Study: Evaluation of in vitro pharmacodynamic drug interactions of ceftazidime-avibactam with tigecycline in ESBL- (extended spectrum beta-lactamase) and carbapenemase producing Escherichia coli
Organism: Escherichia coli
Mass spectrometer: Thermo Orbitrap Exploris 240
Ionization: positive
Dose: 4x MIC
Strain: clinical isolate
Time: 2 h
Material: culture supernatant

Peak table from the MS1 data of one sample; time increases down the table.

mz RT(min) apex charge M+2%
122.0997 9.07 5.6e6 - -
122.0754 9.07 3.3e6 - -
122.0726 9.07 1.9e6 - -
386.1922 9.07 1.7e6 - -
104.0684 9.07 1.1e6 - -
122.0771 9.08 5.8e6 - -
337.1480 9.08 2.5e6 - -
336.1916 9.08 2.5e6 - -
575.3026 9.08 1.8e6 - -
442.2295 9.08 1.1e6 - -
254.1215 9.08 7.0e5 - -
129.0657 9.10 7.8e6 - -
244.1291 9.10 1.9e6 - -
421.2556 9.10 1.5e6 - -
531.2769 9.10 1.4e6 - -
505.2322 9.10 1.1e6 - -
712.3617 9.10 9.3e5 - -
596.3029 9.10 7.9e5 - -
578.3027 9.10 6.8e5 - -
249.1250 9.10 6.0e5 - -
199.1076 9.11 9.4e5 - -
148.0774 9.11 8.5e5 - -
70.0638 9.11 8.2e5 - -
193.1314 9.11 7.5e5 - -
164.0293 9.11 7.4e5 - -
121.0625 9.11 7.1e5 - -
362.1920 9.13 6.9e6 1 -
308.1239 9.13 2.5e6 - -
414.1981 9.13 2.4e6 1 -
473.2350 9.13 1.3e6 - -
460.3126 9.13 1.3e6 1 -
124.0789 9.13 1.1e6 - -
218.1153 9.13 1.0e6 - -
287.1035 9.13 9.8e5 - -
84.0443 9.13 9.1e5 - -
184.0716 9.13 8.9e5 - -
176.1029 9.13 8.2e5 - -
495.2171 9.13 7.1e5 - -
386.2031 9.13 6.9e5 - -
70.0650 9.14 5.7e6 - -
301.1504 9.14 3.0e6 1 -
283.1398 9.14 1.9e6 - -
359.1923 9.14 1.6e6 1 -
304.2997 9.14 1.2e6 - -
381.1742 9.14 8.2e5 - -
367.1587 9.14 8.1e5 - -
556.2720 9.14 8.0e5 - -
122.0844 9.16 5.2e6 - -
424.2075 9.16 2.4e6 1 -
217.1293 9.16 2.2e6 - -
409.1716 9.16 6.3e5 - -
98.0599 9.17 6.3e5 - -
72.0807 9.19 5.4e6 - -
134.0810 9.19 2.0e6 - -
148.0603 9.19 6.4e5 - -
86.0963 9.21 7.8e6 1 -
521.2813 9.21 5.0e6 1 -
368.2290 9.21 2.4e6 - -
332.1814 9.21 1.9e6 1 -
262.1410 9.21 1.0e6 - -
543.2635 9.21 8.0e5 - -
622.3287 9.21 7.7e5 - -
475.2396 9.22 3.0e6 1 -
86.0599 9.22 1.0e6 - -
306.1657 9.22 9.1e5 - -
345.1768 9.24 2.1e6 - -
357.1768 9.25 5.0e6 1 -
283.1288 9.25 4.9e6 1 -
322.1429 9.25 2.9e6 1 -
589.3662 9.27 2.9e6 1 5
318.1658 9.27 1.9e6 1 -
334.1396 9.27 1.8e6 1 -
349.1505 9.27 1.2e6 - -
455.2246 9.27 9.1e5 1 -
474.2557 9.27 7.3e5 1 -
502.3345 9.28 5.6e6 1 5
239.1026 9.28 2.5e6 1 -
487.2508 9.28 1.1e6 1 -
345.1880 9.28 1.0e6 - -
271.1513 9.28 8.0e5 - -
287.1171 9.28 7.8e5 - -
74.0600 9.30 5.9e6 - -
403.1758 9.30 2.9e6 1 6
398.2397 9.30 1.1e6 1 -
463.1856 9.30 6.1e5 1 -
386.1922 9.31 1.5e6 1 -
146.0811 9.33 8.7e5 - -
383.2036 9.35 9.5e5 1 -
182.0923 9.36 5.8e6 1 -
388.2748 9.36 2.6e6 - -
388.1512 9.36 2.2e6 1 -
444.3179 9.36 1.6e6 1 -
581.2958 9.36 9.5e5 1 -
724.3730 9.36 9.3e5 - -
325.1505 9.36 9.3e5 - -
199.1077 9.38 1.9e6 1 -
482.2354 9.38 7.1e5 1 -
289.0905 9.41 1.0e6 - -
421.1751 9.41 7.1e5 - -
685.3507 9.41 6.1e5 1 -
